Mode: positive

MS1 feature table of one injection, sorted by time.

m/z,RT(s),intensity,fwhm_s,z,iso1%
114.080,205,1.0e1,6,-,-
143.962,205,1.0e1,6,-,-
115.974,206,6.1e0,3,-,-
787.225,207,9.1e0,3,-,-
111.020,208,2.4e1,15,-,-
155.007,209,2.6e1,6,-,-
140.001,209,5.1e0,4,-,-
143.040,210,5.1e0,5,-,-
142.968,210,8.1e0,7,-,-
139.962,210,8.1e0,4,-,-
186.956,211,2.1e1,9,-,-
130.971,211,2.9e1,11,-,-
130.162,211,8.1e0,6,-,-
115.969,212,1.2e1,5,-,-
110.018,212,1.2e1,3,-,-
140.959,212,6.1e0,4,-,-
127.076,213,2.7e1,2,-,-
201.012,213,1.7e1,3,-,-
112.017,213,1.5e1,2,-,-
457.116,214,2.4e1,5,1,21
114.075,215,9.1e0,4,-,-
112.963,215,7.1e0,6,-,-
436.187,215,3.4e1,5,-,-
295.135,215,3.3e1,3,-,-
780.006,216,5.1e0,4,-,-
694.097,216,3.1e1,4,-,-
608.608,216,2.1e1,3,-,-
579.139,217,3.8e1,3,-,-
515.133,217,8.1e0,3,-,-
111.022,218,2.3e1,4,-,-
182.984,218,9.1e0,4,-,-
142.966,219,8.1e0,9,-,-
467.135,219,2.4e1,4,-,-
444.222,220,1.9e1,3,-,-
130.969,220,3.6e1,16,-,-
114.080,220,5.1e0,4,-,-
102.093,221,2.3e1,21,-,-
293.124,221,1.9e1,4,-,-
159.966,221,9.1e0,6,-,-
147.052,221,2.0e1,2,-,-
743.215,222,1.6e1,4,-,-
114.974,222,1.2e1,12,-,-
128.954,223,3.5e1,20,-,-
111.985,224,1.2e1,3,-,-
100.508,224,1.2e1,7,-,-
145.933,225,1.2e1,3,-,-
667.859,225,9.1e0,5,-,-
186.963,225,2.1e1,7,-,-
110.022,226,1.5e1,9,-,-
115.964,226,1.3e1,5,-,-
159.973,227,7.6e0,4,-,-
1794.358,227,1.8e1,3,-,-
288.032,227,9.1e0,4,-,-
339.555,227,7.1e0,5,-,-
338.042,227,5.7e0,3,-,-
1183.283,228,2.1e1,3,-,-
605.114,228,1.4e1,3,-,-
182.980,228,1.0e1,3,-,-
924.643,228,1.9e1,3,-,-
607.107,228,1.1e1,6,-,-
407.174,230,8.1e0,3,-,-
114.969,231,7.1e0,7,-,-
732.021,231,5.1e0,4,-,-
608.618,231,2.3e1,3,-,-
924.144,231,7.1e0,3,-,-
130.973,233,2.7e1,7,-,-
773.225,233,6.1e0,4,-,-
102.095,234,2.0e1,10,-,-
201.012,234,1.5e1,3,-,-
155.004,235,2.5e1,4,-,-
757.194,235,1.1e1,5,-,-
515.142,236,4.5e1,2,-,-
114.975,237,1.0e1,6,-,-
130.969,237,3.7e1,6,-,-
111.021,237,2.8e1,20,-,-
640.285,237,2.3e1,4,-,-
112.967,237,1.1e1,3,-,-
422.159,238,3.8e1,3,-,-
111.985,239,1.5e1,5,-,-
100.511,239,1.0e1,9,-,-
110.022,239,1.1e1,8,-,-
102.091,240,1.9e1,3,-,-
126.978,240,5.8e0,2,-,-
111.982,241,1.1e1,3,-,-
114.971,241,8.1e0,8,-,-
155.004,242,3.0e1,8,-,-
102.093,242,2.9e1,11,-,-
111.988,242,1.1e1,7,-,-
452.229,243,2.4e1,3,-,-
112.021,243,1.2e1,3,-,-
185.985,243,1.1e1,3,-,-
143.961,243,1.1e1,5,-,-
444.138,243,5.1e0,4,-,-
1747.372,243,4.2e1,2,-,-
156.967,243,5.1e0,5,-,-
565.711,244,2.6e1,3,-,-
588.132,244,1.2e1,3,-,-
434.024,245,4.6e1,4,-,-
452.023,245,1.2e1,3,-,-
728.211,245,8.1e0,5,-,-
293.069,246,3.2e1,3,-,-
581.153,246,1.7e1,9,-,-
151.043,247,4.1e1,4,-,-
610.267,247,2.1e1,7,-,-
159.099,248,1.9e1,4,-,-
182.979,248,1.3e1,8,-,-
159.103,248,2.4e1,4,-,-
130.972,249,3.0e1,8,-,-
548.151,249,3.3e1,2,-,-
330.552,249,2.7e1,5,-,-
1183.229,249,2.4e1,3,-,-
114.970,249,1.1e1,4,-,-
111.983,250,1.0e1,5,-,-
1151.294,251,6.1e0,3,-,-
100.508,252,9.1e0,8,-,-
757.220,253,1.1e1,4,-,-
149.953,254,5.1e0,4,-,-
142.969,255,1.0e1,3,-,-
143.962,257,9.3e0,6,-,-
114.975,257,8.7e0,4,-,-
694.090,257,8.6e0,3,-,-
145.933,257,7.1e0,3,-,-
617.158,257,4.3e1,2,-,-
650.109,257,2.7e1,4,-,-
434.126,257,2.0e1,3,-,-
156.968,257,5.8e0,6,-,-
339.083,258,2.5e1,4,-,-
169.982,258,6.1e0,4,-,-
111.521,258,5.1e0,5,-,-
158.008,259,1.6e1,3,-,-
100.511,259,1.0e1,3,-,-
593.146,262,1.7e1,6,-,-
518.226,262,1.1e1,4,-,-
102.016,262,8.1e0,6,-,-
114.076,262,6.8e0,3,-,-
236.189,263,5.1e0,3,-,-
147.048,263,1.5e1,3,-,-
664.075,264,2.3e1,4,-,-
594.137,264,9.1e0,4,-,-
791.220,264,3.0e1,4,-,-
843.122,264,2.1e1,4,-,-
799.142,264,1.5e1,3,-,-
840.122,265,4.6e1,4,-,-
421.066,265,2.8e1,4,2,39
177.061,265,2.4e1,4,-,-
623.138,265,2.1e1,4,-,-
648.158,265,1.7e1,3,-,-
647.179,265,3.0e1,4,-,-
115.964,266,1.2e1,6,-,-
117.963,266,7.1e0,4,-,-
201.009,267,1.8e1,4,-,-
139.986,267,9.9e0,3,-,-
169.975,267,6.1e0,3,-,-
128.955,268,3.3e1,16,-,-
111.021,268,3.3e1,24,-,-
155.036,268,1.2e1,3,-,-
111.981,268,1.1e1,4,-,-
112.017,268,1.5e1,5,-,-
339.094,268,7.1e0,4,-,-
496.226,269,2.7e1,5,-,-
159.966,270,1.2e1,9,-,-
801.228,271,4.3e1,4,-,-
158.010,271,1.9e1,2,-,-
682.144,271,3.3e1,2,-,-
716.147,271,2.3e1,3,-,-
114.967,273,9.1e0,4,-,-
112.954,273,8.1e0,4,-,-
547.347,273,7.1e0,3,-,-
102.037,273,5.1e0,7,-,-
155.003,273,3.1e1,10,-,-
114.077,273,9.7e0,8,-,-
186.964,274,2.6e1,12,-,-
482.213,274,6.1e0,4,-,-
185.984,274,1.9e1,4,-,-
577.150,275,1.8e1,3,-,-
579.175,275,1.4e1,2,-,-
115.967,276,1.4e1,7,-,-
100.509,276,1.3e1,4,-,-
201.014,276,2.0e1,2,-,-
130.012,278,1.1e1,6,-,-
130.969,278,3.5e1,42,-,-
102.093,278,2.7e1,18,-,-
437.994,278,1.9e1,3,-,-
112.017,278,1.6e1,6,-,-
543.196,279,2.6e1,4,-,-
137.064,279,2.5e1,2,-,-
110.018,279,1.1e1,4,-,-
595.171,280,3.9e1,5,-,-
112.958,280,1.2e1,2,-,-
788.219,281,2.8e1,3,-,-
165.053,281,2.8e1,3,-,-
577.146,281,2.9e1,3,-,-
540.244,281,2.1e1,3,-,-
171.998,281,8.1e0,4,-,-
287.135,281,7.1e0,3,-,-
142.962,283,9.1e0,6,-,-
145.929,283,9.1e0,11,-,-
597.195,283,7.1e0,5,-,-
111.524,283,5.1e0,5,-,-
155.006,284,3.2e1,7,-,-
